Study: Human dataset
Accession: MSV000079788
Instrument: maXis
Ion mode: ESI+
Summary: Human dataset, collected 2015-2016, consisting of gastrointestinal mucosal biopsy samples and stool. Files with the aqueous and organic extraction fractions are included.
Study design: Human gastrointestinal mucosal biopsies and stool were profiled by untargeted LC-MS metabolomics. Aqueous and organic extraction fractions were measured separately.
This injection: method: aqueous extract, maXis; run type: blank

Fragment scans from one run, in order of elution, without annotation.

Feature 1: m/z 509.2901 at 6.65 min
239.0016	88
240.0005	21
240.9972	12
252.9790	20
254.9964	100
255.9954	16
257.0105	32
258.0108	7
268.9761	11
269.9721	7
270.9912	45
271.9909	17
273.0051	10
323.0935	23
324.0952	8
339.0875	38
340.0911	19
341.1046	23
342.1027	8
423.1836	10
425.1951	14
426.2003	9

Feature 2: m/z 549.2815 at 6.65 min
56.0849	6
133.0845	6
135.1133	6
137.0075	6
142.0367	6
172.9543	6
172.9909	9
215.0877	6
268.1740	8
283.1693	7
299.1875	6
329.2160	6
345.0843	6
349.0986	6
349.1617	6
365.1547	9
380.1883	6
382.1535	10
546.3948	9
546.4711	7
547.4209	8
549.2826	100

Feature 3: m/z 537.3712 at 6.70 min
145.1049	8
155.0435	9
161.0959	13
183.2142	8
224.8103	10
226.1953	8
233.9346	8
234.0197	9
250.2529	8
252.1969	8
267.2807	8
284.2518	10
296.1810	9
306.0699	9
312.9787	10
328.9325	9
396.0227	8
413.0854	12
473.1711	9
535.3121	8
535.3870	8
537.3727	100

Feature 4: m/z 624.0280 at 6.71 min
331.9500	2
351.9568	1
393.9671	3
413.9742	2
415.9695	1
455.9832	3
457.9785	1
475.9894	3
477.9863	5
540.0023	14
541.0043	1
558.0110	4
622.0251	100
624.0282	2

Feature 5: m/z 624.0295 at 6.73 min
289.9406	1
290.9263	1
331.9505	2
333.9471	1
351.9587	1
393.9673	3
413.9745	2
415.9694	3
455.9844	2
457.9822	1
475.9914	3
477.9858	5
540.0029	11
541.0072	1
558.0140	4
559.0167	1
622.0259	100
624.0295	2

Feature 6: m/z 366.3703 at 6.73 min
97.1044	44
116.9823	40
117.0511	43
124.0340	39
126.9658	38
144.0057	40
153.1290	65
156.9803	48
161.1350	50
171.1640	45
185.1136	43
187.9859	42
197.9224	37
233.2331	41
248.1321	37
287.1315	41
313.0262	39
324.3326	100
347.1661	44
349.3492	45
350.3420	38
366.3694	48

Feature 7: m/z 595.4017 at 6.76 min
121.0983	3
133.1020	3
143.1123	4
156.9500	3
174.0648	3
183.1358	3
185.1452	7
248.0273	3
259.1093	4
269.2346	4
283.2547	3
283.2826	3
296.2843	3
411.3429	3
425.1656	6
471.3530	4
574.8903	3
593.3424	6
593.4003	3
593.4694	5
593.8804	3
595.4023	100

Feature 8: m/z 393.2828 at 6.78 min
116.9817	25
126.9612	21
130.9962	52
145.0100	29
149.0170	26
156.9733	26
157.0095	24
158.9877	62
167.0037	30
167.0287	31
170.9881	71
173.0052	66
174.9839	70
181.0450	26
184.9777	27
185.0016	49
188.9984	59
243.0806	22
281.1619	21
331.1648	33
391.1928	20
393.2832	100

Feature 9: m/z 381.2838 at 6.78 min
95.0828	36
102.0841	41
136.9670	39
145.0959	34
163.1389	34
169.0744	36
180.9960	35
193.1469	35
196.9835	39
214.2468	74
253.0773	46
264.1656	36
286.1065	36
295.2119	36
309.1847	35
315.2339	37
330.8001	45
339.2111	68
340.2254	38
340.3443	67
379.3334	41
381.2795	100

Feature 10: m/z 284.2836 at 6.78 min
82.0171	8
95.0832	8
102.0879	13
106.0637	9
115.9566	8
116.1005	13
134.0920	66
135.0929	21
135.1087	12
149.1236	10
156.9780	7
158.1457	9
194.8607	7
195.0996	7
210.1236	14
210.8749	11
211.1239	9
212.8803	15
215.8883	7
233.8891	10
282.2089	52
284.2845	100

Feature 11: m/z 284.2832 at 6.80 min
98.9590	6
102.0855	14
104.9901	5
106.0744	5
115.9596	7
124.1096	5
134.0910	32
135.0934	6
135.1087	5
149.1279	5
185.0073	5
186.1771	6
202.8635	5
204.8575	5
210.8768	11
211.8757	6
215.8811	9
217.8735	5
230.8559	9
233.8945	7
282.2104	25
284.2830	100

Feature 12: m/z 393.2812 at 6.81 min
116.9652	30
139.9939	28
149.0166	51
153.0127	39
156.9700	28
158.9872	49
167.0279	23
170.9898	31
173.0049	47
174.9818	97
184.9752	54
185.0014	25
188.9982	32
195.0614	25
198.9911	33
199.0198	30
201.0329	23
313.1569	32
331.1650	33
375.3423	18
391.2148	25
393.2840	100

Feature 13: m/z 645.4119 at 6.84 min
213.1352	3
224.9804	5
240.9771	3
254.9888	3
259.0835	3
339.2162	100
340.2169	30
341.2153	12
434.2858	3
483.3076	4
485.3121	2
543.2711	3
559.2983	4
560.3173	4
629.3839	3
630.3801	3
631.3842	3
635.3962	3
643.4164	7
643.4907	5
643.5493	3
645.4071	19

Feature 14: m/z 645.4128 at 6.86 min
149.1293	2
238.9566	2
240.9829	3
241.9742	2
242.9868	2
252.9763	2
254.9932	2
264.2606	2
309.0776	2
339.2173	100
340.2193	34
341.2169	12
377.9336	2
474.2691	2
475.2324	2
483.3089	3
484.3032	2
488.2894	3
557.4329	2
643.4178	5
643.5529	2
645.4113	14

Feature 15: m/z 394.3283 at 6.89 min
111.1003	2
115.9552	2
134.0893	18
135.0935	2
158.9908	2
163.9328	2
170.9863	4
173.0023	2
174.9773	3
185.0000	4
188.9977	2
204.8759	2
213.1053	2
229.1506	3
281.1588	3
313.1671	2
322.2367	10
323.2427	9
323.2877	2
324.2484	3
339.1712	2
394.3280	100

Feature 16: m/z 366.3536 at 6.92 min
95.0428	64
102.0847	76
105.0664	67
111.1147	67
125.1245	62
129.1361	63
135.0042	71
139.0878	64
140.9827	78
145.0101	62
149.0172	77
149.1248	100
153.9696	64
161.0312	68
163.1367	100
180.0082	65
189.1185	72
192.0161	69
200.9932	69
216.9637	70
324.3094	65
349.3080	76

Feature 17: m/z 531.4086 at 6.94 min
104.9930	9
135.1151	7
149.1266	9
170.0064	7
212.2234	7
213.1801	7
268.0986	8
290.1413	7
305.9352	8
365.1423	23
366.1469	14
386.2569	7
388.7710	7
391.9775	7
486.3248	7
514.4316	9
528.3769	10
528.4658	7
529.3257	10
529.3870	16
529.4733	7
531.4116	100

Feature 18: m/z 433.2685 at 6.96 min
164.9737	42
165.9731	9
178.9886	100
179.9892	16
180.9676	47
194.9824	81
195.9828	14
196.9623	20
196.9973	50
197.9971	13
198.9764	21
210.9765	34
212.9918	43
213.9915	11
214.9710	27
228.9857	46
229.9856	10
246.9964	11
249.0624	19
267.0711	20
281.0861	10
433.2683	18

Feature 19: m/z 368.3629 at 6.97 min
102.0846	5
116.1004	6
121.0919	3
125.0844	3
127.0707	3
128.1485	4
131.1564	3
133.0480	4
133.0961	4
136.1148	3
141.0627	3
145.0864	3
147.1051	7
172.1595	4
192.1034	4
240.2184	4
251.2006	4
263.1823	4
275.1826	3
324.3025	9
366.3450	5
368.3622	100

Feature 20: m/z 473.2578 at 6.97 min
116.0450	20
164.9733	38
165.0815	21
172.1037	41
178.9895	65
180.9658	29
194.9833	33
196.9981	51
210.9764	23
212.9892	36
213.9915	19
214.9751	23
228.9826	37
230.9976	25
246.9952	18
281.0862	28
293.0830	18
321.1119	23
375.6933	18
433.2687	48
434.2661	31
473.2603	100

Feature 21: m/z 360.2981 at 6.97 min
95.0584	11
117.9530	12
136.0707	11
140.9810	12
151.1360	11
154.9796	12
163.1336	12
167.9980	13
193.0404	100
194.0396	24
209.0329	94
210.0273	18
211.0242	16
211.0442	24
227.0110	14
244.8990	12
261.1772	11
277.1196	11
313.1584	11
358.2878	22
358.3368	11
360.2930	14

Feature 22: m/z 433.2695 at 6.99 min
164.9746	44
178.9892	100
179.9892	20
180.9680	45
194.9828	83
195.9838	10
196.9627	23
196.9978	49
197.9986	8
198.9773	23
199.9767	8
210.9768	31
212.9914	44
213.9923	7
214.9711	28
228.9856	49
229.9867	7
246.9958	6
249.0614	17
267.0721	12
281.0858	9
433.2694	16

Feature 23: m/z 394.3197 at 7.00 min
115.9552	1
134.0874	14
135.0903	2
322.2296	4
323.2378	3
324.2397	1
394.3204	100

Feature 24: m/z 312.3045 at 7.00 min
102.0844	17
114.1058	7
121.0714	7
126.8582	6
135.0342	9
148.0585	6
149.0179	7
172.1597	6
188.9349	6
194.9824	7
196.9617	9
198.0782	6
199.9400	6
200.1874	7
214.0828	7
214.9650	14
228.9813	8
231.7702	7
255.0973	6
309.9026	6
310.1441	6
312.3055	100

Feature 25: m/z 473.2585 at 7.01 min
164.9741	26
178.9900	69
180.9678	23
182.9842	13
194.9839	32
196.9622	13
196.9970	24
198.9789	30
210.9793	23
212.9943	44
228.9847	29
241.0559	13
250.0569	15
267.0717	23
281.0881	21
305.0847	21
433.2681	100
434.2706	39
435.2713	22
471.2652	14
471.3490	18
473.2629	47

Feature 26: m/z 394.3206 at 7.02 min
134.0877	12
135.0903	1
322.2315	2
323.2368	2
324.2412	1
394.3205	100

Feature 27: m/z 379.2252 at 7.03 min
133.0230	3
168.0447	3
181.0103	5
193.0401	54
194.0414	17
209.0341	100
210.0350	18
211.0329	14
212.0344	3
223.1073	4
224.1893	3
225.0304	3
225.0711	3
227.0215	5
238.9389	3
277.1311	9
278.1272	4
293.1202	16
293.1807	3
294.1194	5
295.1346	7
377.1963	4

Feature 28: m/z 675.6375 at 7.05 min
95.0798	8
111.0755	9
111.1102	11
114.0858	11
121.0957	13
125.0894	14
125.1245	8
128.1003	8
135.1105	8
149.1235	13
167.1343	8
184.1583	12
191.1655	9
212.1911	13
282.2635	9
303.2892	26
304.2905	15
321.2977	42
338.3232	100
339.3257	25
673.4113	14
673.9115	19

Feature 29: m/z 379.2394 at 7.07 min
57.9964	5
149.0355	5
169.0936	7
171.0109	5
193.0471	61
194.0489	25
195.0439	9
209.0423	100
210.0417	22
211.0365	20
212.0407	5
215.0925	4
225.0348	7
227.0215	7
250.9175	5
277.1373	20
293.1335	22
294.1396	4
295.1373	7
377.1640	9
377.2029	5
377.3405	5

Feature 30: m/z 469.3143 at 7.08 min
178.9938	100
194.9899	50
197.0058	40
197.9652	26
198.9850	54
210.9848	29
212.9982	42
214.9824	26
228.9934	35
249.0735	31
263.0831	27
263.1325	30
267.0812	27
281.0989	33
283.0747	36
433.2822	53
434.2823	51
466.5116	41
467.2837	28
467.3926	25
467.5239	29
469.3156	48

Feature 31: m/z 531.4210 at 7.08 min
93.0688	8
132.1216	8
133.0990	12
135.9648	8
157.1210	9
165.0905	9
174.9961	9
221.2225	10
255.1481	9
264.0511	8
293.2007	11
308.3179	8
333.2617	8
334.9859	10
365.1516	20
375.1803	8
381.1470	12
413.0842	9
474.5017	9
529.3612	9
529.3972	9
531.4234	100

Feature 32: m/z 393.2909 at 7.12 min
116.9677	6
134.0961	9
140.9961	5
149.0201	12
156.9734	7
158.9899	6
167.0314	7
170.9926	10
173.0096	8
174.9882	10
184.9828	5
185.0093	7
199.0232	5
231.1014	5
251.1594	6
281.1664	11
311.1598	6
322.2471	31
323.2522	8
327.1604	6
329.1714	9
393.2900	100

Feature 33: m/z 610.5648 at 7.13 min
188.9991	4
195.8563	3
225.0377	3
241.0974	3
255.2280	24
256.2305	4
282.0783	3
283.2579	100
284.2600	22
284.2948	5
311.2874	21
312.2915	4
329.3476	4
332.9939	3
355.2384	4
357.2249	5
358.8045	4
363.2650	3
443.2707	8
444.2676	4
607.4454	4
610.5657	30

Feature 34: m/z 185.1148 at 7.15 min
97.9691	15
98.9609	29
99.9689	14
100.9566	16
101.9512	10
101.9677	12
109.1052	7
114.9580	7
116.9717	100
117.9795	13
118.9392	7
118.9663	43
119.9773	7
120.9538	8
126.9664	59
127.9729	11
128.9610	19
129.9624	12
130.9991	7
138.9868	7
140.1422	7
143.9731	7

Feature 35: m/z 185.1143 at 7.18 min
97.9682	42
98.9622	59
100.9345	10
100.9573	27
101.9655	12
113.9818	10
115.9618	14
116.9727	100
117.9786	22
118.9685	47
119.9740	14
120.9416	12
122.9413	9
126.9667	52
127.9744	11
128.9646	24
129.9711	16
134.9669	9
141.9607	11
143.0016	10
145.9542	12
161.0594	10

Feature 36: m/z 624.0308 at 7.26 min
289.9420	1
331.9525	3
351.9593	2
353.9557	1
393.9713	2
413.9753	2
415.9712	2
455.9846	3
475.9932	3
477.9884	6
540.0051	13
541.0070	3
558.0132	5
622.0284	100
624.0323	2

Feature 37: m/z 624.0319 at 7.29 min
269.9365	1
274.9320	1
289.9428	2
331.9540	3
351.9599	2
352.9472	1
393.9705	4
413.9761	3
415.9712	2
455.9850	3
457.9840	1
475.9913	3
477.9886	6
478.9893	1
540.0046	13
541.0098	2
558.0143	5
622.0287	100
624.0333	3

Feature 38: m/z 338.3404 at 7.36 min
93.0695	66
94.0732	70
100.0792	69
102.0920	72
109.1051	72
121.1055	70
123.0823	78
128.1075	67
142.1210	73
149.0726	75
156.1751	70
173.0240	84
186.1842	97
213.1226	67
226.2146	77
237.8712	70
256.2602	79
261.9471	83
284.3037	77
284.9409	86
296.1511	75
297.1550	100

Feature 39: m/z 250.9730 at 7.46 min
88.1205	7
115.9595	100
116.9610	10
117.9604	20
120.0817	9
124.0856	13
125.0883	8
126.9646	12
130.9444	8
133.9698	34
142.9682	8
147.1143	8
148.9776	9
162.9288	8
164.9777	7
177.9108	9
192.9779	8
199.8688	7
208.9424	8
218.0383	7
227.8768	8
235.8704	8

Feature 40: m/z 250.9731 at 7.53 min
104.1058	7
110.0685	9
113.9624	13
115.9600	100
115.9873	8
117.9579	18
128.8781	8
145.1272	11
148.0325	8
158.9746	7
159.0699	8
171.0164	7
172.0839	15
178.9941	8
179.1111	7
189.8691	7
199.8687	8
200.8647	7
203.8819	8
205.9134	10
208.9394	14
208.9883	8

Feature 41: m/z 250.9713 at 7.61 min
111.8734	10
114.9655	8
115.9598	100
115.9872	8
116.9594	11
117.9601	18
130.9238	8
133.9687	18
134.9667	14
143.9776	8
145.0241	12
149.0590	10
158.9192	9
172.8679	9
184.9708	8
185.9209	8
188.9662	9
198.8709	9
200.1047	9
216.9095	9
216.9622	8
239.1818	9

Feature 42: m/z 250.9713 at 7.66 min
115.9601	100
116.9661	19
133.9712	29
146.0842	12
146.9720	12
149.0639	11
149.9242	15
151.9022	12
151.9536	14
151.9914	11
154.9478	13
168.9276	14
177.9138	12
180.1207	15
185.9297	20
192.9812	16
198.9227	13
201.0253	12
229.0003	15
235.8550	12
242.8882	11
249.0136	20

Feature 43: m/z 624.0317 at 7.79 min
269.9373	1
289.9425	1
331.9529	2
351.9579	1
393.9685	4
413.9746	2
415.9721	2
455.9867	3
475.9920	4
477.9878	5
540.0051	12
541.0081	2
558.0143	4
622.0286	100
624.0312	2

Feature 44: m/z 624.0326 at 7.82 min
289.9431	1
290.9267	1
331.9533	2
351.9602	1
393.9695	3
413.9751	3
415.9699	2
455.9865	4
457.9796	1
475.9933	3
477.9883	5
540.0048	12
541.0064	2
558.0148	5
622.0290	100
624.0316	2

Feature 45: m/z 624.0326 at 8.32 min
331.9524	2
351.9581	1
393.9694	2
413.9753	2
415.9719	2
455.9846	2
475.9916	3
477.9887	5
540.0043	12
541.0072	2
558.0142	4
622.0284	100
624.0309	2

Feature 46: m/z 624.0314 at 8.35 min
289.9428	1
331.9525	2
351.9582	1
393.9699	3
413.9742	2
415.9705	2
455.9864	2
457.9809	1
475.9918	3
477.9875	5
540.0050	12
541.0060	2
558.0143	4
622.0285	100
624.0316	2

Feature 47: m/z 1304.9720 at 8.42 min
413.4183	7
533.3406	5
599.9336	6
622.0308	7
637.9630	5
663.7023	6
682.9875	7
683.9435	23
684.0737	6
685.9452	12
694.9878	6
701.9572	100
702.9597	17
703.9558	29
704.9466	17
705.9692	6
711.9513	16
713.9543	11
822.8525	5
884.5626	6
991.2399	6
1304.9778	16

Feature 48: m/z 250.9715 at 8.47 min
96.9363	8
113.9636	16
115.9594	100
125.0881	7
128.0579	7
130.9260	9
133.9694	37
142.9418	7
147.0972	7
155.9761	7
162.9335	8
167.9166	9
172.9844	8
173.0210	7
177.9141	7
179.0204	7
188.9669	8
190.9314	8
191.9366	7
203.9344	10
247.0130	7
249.2016	7

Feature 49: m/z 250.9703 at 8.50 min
95.9933	9
98.9843	8
99.9841	7
113.9644	13
115.9591	100
117.9590	14
121.0637	8
133.9692	51
136.0889	8
142.9299	7
150.9798	7
152.0172	7
155.9712	7
156.9861	7
165.9259	7
169.8407	7
186.0726	8
189.0999	7
190.9316	7
194.9559	7
203.9332	7
234.2121	8

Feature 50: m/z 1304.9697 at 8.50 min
334.8617	5
467.7705	7
510.8279	5
582.6877	6
622.0264	16
624.5785	5
683.9449	16
684.0469	6
684.9467	7
685.9540	9
699.0494	5
701.9589	100
702.9617	19
703.9569	41
704.9599	6
711.9497	14
712.9108	5
713.9508	12
723.9846	5
875.0110	5
938.3929	5
1304.9639	14

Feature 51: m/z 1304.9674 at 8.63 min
320.9008	3
622.0232	4
623.0255	4
625.8459	3
681.9451	4
683.9495	23
684.9603	5
685.9402	9
701.9583	100
702.0479	3
702.9589	10
703.8824	3
703.9564	50
704.9697	6
705.9697	3
711.9521	17
713.9506	6
733.1217	3
836.3237	3
905.4349	4
1008.3604	3
1304.9600	12

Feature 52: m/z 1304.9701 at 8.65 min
161.0993	3
330.9376	3
479.7637	3
498.7567	3
607.8811	4
622.0132	9
681.9528	7
683.9471	25
684.9486	6
685.9476	8
686.9348	4
701.9574	100
702.9611	13
703.9573	42
704.9578	7
705.9525	4
706.4320	3
711.9507	10
713.9549	5
797.7082	3
815.0991	3
1304.9597	15

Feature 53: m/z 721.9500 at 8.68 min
202.9687	13
261.9626	13
319.1619	13
528.5771	13
558.4409	14
560.9898	20
561.7103	14
562.8322	14
570.8062	16
571.9799	12
575.0740	13
582.0226	23
585.9695	13
622.0273	15
664.1683	13
681.9543	24
683.9470	17
692.9717	12
701.9586	100
702.9614	24
703.9615	16
711.9613	31

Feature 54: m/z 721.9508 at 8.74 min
121.0112	11
167.9993	11
235.1531	11
261.9530	11
272.9957	11
308.8105	12
314.8760	14
363.8080	11
365.8202	12
477.9845	15
561.9977	11
582.0062	18
602.0200	15
622.0168	11
663.9339	21
681.9580	11
682.1150	11
683.9465	14
695.9651	16
701.9559	100
702.0695	11
711.9575	17

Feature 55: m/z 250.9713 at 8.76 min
97.9507	6
98.9625	6
113.9646	12
114.9490	7
114.9667	6
115.9592	100
116.9690	10
117.9631	7
131.9994	6
133.9679	37
140.9997	6
144.1110	8
149.0176	6
155.9811	8
171.9637	6
177.0789	7
180.9164	6
184.9463	6
202.8696	6
208.9477	11
226.9801	7
232.9302	7

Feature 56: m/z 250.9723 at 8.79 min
99.9875	6
113.9635	12
115.9588	100
116.9615	6
117.0664	5
117.9617	5
133.9697	32
146.9044	6
154.9377	6
167.9162	6
170.9387	5
179.0045	6
180.8816	6
183.0105	5
185.9224	6
186.9440	5
192.9130	6
192.9627	6
207.0585	7
219.0135	6
224.0459	7
226.9609	7

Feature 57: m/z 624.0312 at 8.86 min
331.9529	2
351.9606	1
393.9689	3
413.9742	2
415.9708	2
455.9853	3
475.9923	3
477.9884	4
540.0046	11
541.0065	1
558.0142	4
622.0289	100
624.0312	2

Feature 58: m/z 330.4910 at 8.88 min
132.9618	20
155.9761	18
166.9491	21
167.9729	17
172.8611	75
173.9583	21
190.8735	100
191.8707	26
194.9419	19
200.8688	41
202.8721	35
208.8829	68
217.8735	28
218.8692	33
225.8973	32
226.8928	49
227.8956	20
246.8588	33
247.8610	18
264.8732	56
282.8840	49
287.9647	18

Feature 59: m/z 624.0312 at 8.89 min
331.9533	2
351.9589	1
393.9695	3
413.9757	2
415.9703	2
455.9856	3
475.9911	3
477.9880	5
540.0046	12
541.0066	2
558.0143	4
622.0287	100
624.0311	2

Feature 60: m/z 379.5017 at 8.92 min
115.9586	100
133.9673	25
194.9086	28
201.9731	15
204.8910	24
209.0425	22
213.0187	21
218.8724	15
222.8988	27
245.9252	16
246.9204	15
247.9344	17
266.8723	17
276.9013	16
290.9353	23
309.9462	16
313.9348	17
331.2239	35
333.1492	19
335.1642	16
349.2332	20
373.9587	20

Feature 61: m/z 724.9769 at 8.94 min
268.9024	12
332.9112	10
366.8549	9
467.1860	10
476.0161	11
496.7963	12
540.9758	10
571.9369	10
582.0090	14
602.0132	19
622.0308	13
681.9525	16
682.9613	9
683.9435	17
684.9366	12
685.9475	15
701.9584	100
702.9608	11
703.9605	51
704.9623	10
711.9558	20
713.9501	18

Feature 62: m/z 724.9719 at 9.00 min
105.9533	9
582.0150	21
587.2596	10
588.8358	9
602.0131	15
622.0333	12
625.6121	9
637.9267	9
663.9446	10
681.9532	10
683.9464	24
685.9409	13
696.0201	9
701.9581	100
702.9623	16
703.9561	40
704.9531	14
706.5930	9
711.9512	21
712.9559	9
713.9464	17
724.9729	13

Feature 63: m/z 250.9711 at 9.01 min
96.9950	9
109.1007	9
110.0725	8
113.9637	19
114.9688	12
115.9588	100
122.9387	10
122.9541	9
133.9690	32
146.9574	10
167.9162	9
177.9077	10
181.1624	9
194.9558	10
198.9280	8
206.9797	11
209.9574	11
213.0535	10
229.8404	8
231.0470	9
246.9255	11
247.9698	9
